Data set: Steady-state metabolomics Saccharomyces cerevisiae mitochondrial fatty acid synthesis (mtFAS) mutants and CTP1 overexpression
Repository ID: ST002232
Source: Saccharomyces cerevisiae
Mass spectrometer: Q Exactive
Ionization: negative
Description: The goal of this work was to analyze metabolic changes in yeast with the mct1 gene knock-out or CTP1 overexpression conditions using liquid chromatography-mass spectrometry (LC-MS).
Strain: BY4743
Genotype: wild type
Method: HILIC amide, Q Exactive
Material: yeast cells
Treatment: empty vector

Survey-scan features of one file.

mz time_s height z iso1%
300.157 510 1.6e6 - -
276.088 510 1.5e6 - -
282.098 510 2.8e6 - -
249.062 510 2.8e6 - -
292.167 510 2.7e6 - -
379.172 510 2.4e6 - -
118.051 510 2.1e6 - -
547.169 510 1.7e6 - -
99.009 512 9.1e6 - -
159.030 512 7.3e6 1 8
141.020 512 4.4e6 - -
171.030 512 1.4e6 - -
357.104 512 2.5e6 - -
107.037 512 5.9e6 - -
83.025 512 4.0e6 - -
415.184 512 7.0e6 - -
90.028 512 6.1e6 - -
401.076 512 5.9e6 1 19
202.084 512 4.6e6 - -
147.030 512 3.8e6 - -
235.046 512 3.6e6 - -
232.046 512 2.8e6 - -
303.120 512 2.6e6 - -
484.999 512 2.3e6 - -
257.078 512 2.0e6 - -
219.051 512 1.8e6 - -
255.062 512 1.6e6 - -
209.067 512 1.5e6 - -
103.040 512 1.4e6 - -
179.063 513 4.0e6 - -
225.062 513 2.9e6 - -
383.065 513 2.1e6 - -
269.088 513 1.8e6 - -
96.960 513 7.7e6 - -
141.020 514 3.7e6 - -
416.187 514 1.4e6 - -
127.004 514 3.1e6 - -
161.057 514 7.1e6 - -
131.047 514 4.9e6 - -
114.934 514 2.2e6 - -
